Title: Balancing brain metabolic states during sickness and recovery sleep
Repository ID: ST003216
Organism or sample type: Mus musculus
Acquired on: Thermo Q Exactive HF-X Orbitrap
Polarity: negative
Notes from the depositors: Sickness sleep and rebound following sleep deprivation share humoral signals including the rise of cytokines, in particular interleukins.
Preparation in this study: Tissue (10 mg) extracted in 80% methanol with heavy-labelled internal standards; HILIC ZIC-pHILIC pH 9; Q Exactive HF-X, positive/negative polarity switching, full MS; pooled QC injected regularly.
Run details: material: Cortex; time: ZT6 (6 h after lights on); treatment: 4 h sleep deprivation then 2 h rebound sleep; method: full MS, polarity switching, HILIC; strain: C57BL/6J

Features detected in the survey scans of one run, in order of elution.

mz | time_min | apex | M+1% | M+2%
73.029 | 2.76 | 2.0e6 | - | -
84.009 | 2.76 | 1.1e6 | - | -
154.087 | 2.76 | 9.6e5 | - | -
462.299 | 2.76 | 4.5e5 | - | -
241.217 | 2.76 | 4.4e5 | - | -
480.310 | 2.78 | 3.7e5 | 26 | -
106.043 | 2.82 | 5.1e5 | - | -
279.163 | 2.82 | 4.0e5 | - | -
106.049 | 2.82 | 3.3e5 | - | -
92.025 | 2.84 | 4.5e6 | 5 | -
115.076 | 2.84 | 4.5e6 | - | -
134.036 | 2.84 | 2.5e6 | - | -
81.046 | 2.84 | 1.9e6 | - | -
134.072 | 2.84 | 1.4e6 | - | -
97.041 | 2.84 | 1.1e6 | - | -
106.032 | 2.84 | 1.1e6 | - | -
106.039 | 2.84 | 9.7e5 | - | -
164.083 | 2.84 | 6.0e5 | - | -
98.025 | 2.84 | 5.5e5 | - | -
106.049 | 2.84 | 5.1e5 | - | -
140.046 | 2.84 | 5.0e5 | - | -
100.040 | 2.84 | 5.0e5 | - | -
203.094 | 2.84 | 4.2e5 | - | -
176.083 | 2.84 | 4.1e5 | - | -
134.055 | 2.84 | 3.5e5 | - | -
96.009 | 2.84 | 3.1e5 | - | -
248.080 | 2.86 | 1.7e6 | 29 | -
325.184 | 2.86 | 8.5e5 | - | -
311.169 | 2.86 | 7.8e5 | - | -
339.200 | 2.86 | 3.1e5 | - | -
265.148 | 2.87 | 1.1e6 | 17 | -
116.934 | 2.87 | 5.0e5 | - | -
112.999 | 2.87 | 4.0e5 | - | -
297.153 | 2.87 | 4.0e5 | - | -
133.992 | 2.89 | 4.2e6 | - | -
82.030 | 2.89 | 1.4e6 | - | -
104.025 | 2.89 | 1.1e6 | - | -
114.936 | 2.89 | 1.1e6 | - | -
123.067 | 2.89 | 9.7e5 | - | -
190.054 | 2.89 | 6.2e5 | - | -
190.073 | 2.89 | 5.1e5 | - | -
110.044 | 2.89 | 4.6e5 | - | -
80.965 | 2.89 | 4.6e5 | - | -
174.067 | 2.89 | 4.5e5 | - | -
230.105 | 2.89 | 3.5e5 | - | -
151.062 | 2.89 | 3.3e5 | - | -
121.052 | 2.91 | 4.2e6 | - | -
163.062 | 2.91 | 4.0e6 | 6 | -
105.046 | 2.91 | 3.8e6 | - | -
186.078 | 2.91 | 3.7e6 | 9 | -
147.068 | 2.91 | 3.7e6 | 8 | -
118.041 | 2.91 | 3.3e6 | - | -
136.051 | 2.91 | 3.3e6 | 7 | -
157.052 | 2.91 | 3.2e6 | 7 | -
159.068 | 2.91 | 3.1e6 | 8 | -
171.068 | 2.91 | 2.9e6 | 9 | -
148.052 | 2.91 | 2.9e6 | - | -
172.063 | 2.91 | 2.6e6 | - | -
123.056 | 2.91 | 2.5e6 | - | -
150.067 | 2.91 | 2.4e6 | - | -
111.056 | 2.91 | 2.0e6 | - | -
124.051 | 2.91 | 2.0e6 | - | -
122.036 | 2.91 | 2.0e6 | - | -
198.078 | 2.91 | 1.9e6 | - | -
110.036 | 2.91 | 1.9e6 | - | -
144.057 | 2.91 | 1.8e6 | - | -
138.067 | 2.91 | 1.7e6 | - | -
173.083 | 2.91 | 1.6e6 | - | -
135.068 | 2.91 | 1.6e6 | - | -
116.025 | 2.91 | 1.5e6 | - | -
213.089 | 2.91 | 1.5e6 | - | -
108.057 | 2.91 | 1.4e6 | - | -
161.083 | 2.91 | 1.4e6 | - | -
146.072 | 2.91 | 1.3e6 | - | -
162.078 | 2.91 | 1.3e6 | - | -
162.067 | 2.91 | 1.3e6 | - | -
96.057 | 2.91 | 1.3e6 | - | -
177.078 | 2.91 | 1.3e6 | - | -
175.062 | 2.91 | 1.3e6 | - | -
189.078 | 2.91 | 1.2e6 | - | -
95.025 | 2.91 | 1.1e6 | - | -
200.094 | 2.91 | 1.1e6 | - | -
225.089 | 2.91 | 1.1e6 | - | -
90.010 | 2.91 | 1.1e6 | - | -
184.063 | 2.91 | 9.5e5 | - | -
149.047 | 2.91 | 9.5e5 | - | -
174.078 | 2.91 | 9.4e5 | - | -
216.089 | 2.91 | 8.4e5 | - | -
108.020 | 2.91 | 8.2e5 | - | -
188.094 | 2.91 | 8.1e5 | - | -
119.061 | 2.91 | 7.6e5 | - | -
212.094 | 2.91 | 7.5e5 | - | -
185.083 | 2.91 | 7.2e5 | - | -
183.068 | 2.91 | 7.2e5 | - | -
202.073 | 2.91 | 7.1e5 | - | -
148.063 | 2.91 | 7.0e5 | - | -
156.057 | 2.91 | 6.9e5 | - | -
161.047 | 2.91 | 6.9e5 | - | -
160.062 | 2.91 | 6.6e5 | - | -
204.089 | 2.91 | 6.6e5 | - | -
158.047 | 2.91 | 6.5e5 | - | -
160.052 | 2.91 | 6.4e5 | - | -
93.009 | 2.91 | 6.4e5 | - | -
201.089 | 2.91 | 6.4e5 | - | -
210.078 | 2.91 | 6.1e5 | - | -
187.062 | 2.91 | 6.0e5 | - | -
146.036 | 2.91 | 5.9e5 | - | -
227.105 | 2.91 | 5.8e5 | - | -
211.074 | 2.91 | 5.6e5 | - | -
165.078 | 2.91 | 5.5e5 | - | -
239.105 | 2.91 | 5.3e5 | - | -
142.041 | 2.91 | 5.3e5 | - | -
135.056 | 2.91 | 5.2e5 | - | -
169.052 | 2.91 | 5.1e5 | - | -
173.047 | 2.91 | 5.0e5 | - | -
196.063 | 2.91 | 5.0e5 | - | -
158.072 | 2.91 | 5.0e5 | - | -
228.089 | 2.91 | 4.7e5 | - | -
191.094 | 2.91 | 4.6e5 | - | -
155.036 | 2.91 | 4.6e5 | - | -
214.073 | 2.91 | 4.4e5 | - | -
201.078 | 2.91 | 4.3e5 | - | -
252.100 | 2.91 | 4.3e5 | - | -
119.025 | 2.91 | 4.1e5 | - | -
115.030 | 2.91 | 4.1e5 | - | -
199.074 | 2.91 | 4.1e5 | - | -
117.021 | 2.91 | 4.0e5 | - | -
189.089 | 2.91 | 4.0e5 | - | -
138.031 | 2.91 | 3.9e5 | - | -
187.074 | 2.91 | 3.8e5 | - | -
94.041 | 2.91 | 3.7e5 | - | -
146.047 | 2.91 | 3.6e5 | - | -
176.094 | 2.91 | 3.6e5 | - | -
243.100 | 2.91 | 3.5e5 | - | -
143.036 | 2.91 | 3.4e5 | - | -
170.047 | 2.91 | 3.1e5 | - | -
223.074 | 2.91 | 3.1e5 | - | -
224.094 | 2.91 | 3.0e5 | - | -
229.084 | 2.91 | 3.0e5 | - | -
266.116 | 2.91 | 2.9e5 | - | -
149.083 | 2.91 | 2.8e5 | - | -
208.065 | 2.93 | 2.6e6 | - | -
135.945 | 2.93 | 2.5e6 | - | -
76.988 | 2.93 | 1.5e6 | - | -
112.985 | 2.93 | 1.4e6 | - | -
99.020 | 2.93 | 1.1e6 | - | -
137.940 | 2.93 | 1.1e6 | - | -
114.020 | 2.93 | 6.1e5 | - | -
478.294 | 2.93 | 4.5e5 | - | -
152.046 | 2.93 | 3.8e5 | - | -
135.031 | 2.93 | 3.7e5 | - | -
109.052 | 2.93 | 3.1e5 | - | -
98.036 | 2.93 | 3.0e5 | - | -
556.326 | 2.95 | 4.1e6 | 23 | -
435.252 | 2.95 | 1.9e6 | - | -
572.219 | 2.95 | 1.4e6 | - | -
68.014 | 2.95 | 1.4e6 | - | -
582.342 | 2.95 | 1.2e6 | 26 | -
86.025 | 2.95 | 1.0e6 | - | -
452.278 | 2.95 | 9.9e5 | - | -
308.163 | 2.95 | 9.3e5 | - | -
69.009 | 2.95 | 8.9e5 | - | -
261.134 | 2.95 | 7.5e5 | - | -
226.109 | 2.95 | 7.5e5 | - | -
66.010 | 2.95 | 6.9e5 | - | -
584.357 | 2.95 | 6.9e5 | - | -
65.998 | 2.95 | 6.8e5 | - | -
126.031 | 2.95 | 6.6e5 | - | -
67.030 | 2.95 | 5.5e5 | - | -
437.267 | 2.95 | 4.3e5 | - | -
213.041 | 2.95 | 4.1e5 | - | -
241.996 | 2.95 | 4.1e5 | - | -
72.993 | 2.95 | 3.8e5 | - | -
80.025 | 2.95 | 3.6e5 | - | -
94.030 | 2.95 | 3.3e5 | - | -
112.040 | 2.95 | 3.1e5 | - | -
110.025 | 2.95 | 3.1e5 | - | -
186.113 | 2.97 | 3.9e6 | - | -
409.236 | 2.97 | 3.0e6 | 22 | -
115.040 | 2.97 | 2.9e6 | - | -
242.983 | 2.97 | 2.5e6 | - | -
143.035 | 2.97 | 2.3e6 | - | -
137.036 | 2.97 | 2.3e6 | - | -
111.009 | 2.97 | 2.2e6 | - | -
180.034 | 2.97 | 2.0e6 | - | -
111.020 | 2.97 | 1.7e6 | - | -
129.056 | 2.97 | 1.5e6 | - | -
133.087 | 2.97 | 1.4e6 | - | -
227.202 | 2.97 | 1.3e6 | 12 | -
99.009 | 2.97 | 1.3e6 | - | -
209.002 | 2.97 | 1.2e6 | - | -
156.067 | 2.97 | 1.1e6 | - | -
167.002 | 2.97 | 9.7e5 | - | -
469.101 | 2.97 | 8.9e5 | - | -
170.082 | 2.97 | 8.6e5 | - | -
494.325 | 2.97 | 8.5e5 | - | -
131.071 | 2.97 | 8.2e5 | - | -
188.057 | 2.97 | 7.0e5 | - | -
131.035 | 2.97 | 6.0e5 | - | -
241.083 | 2.97 | 5.8e5 | - | -
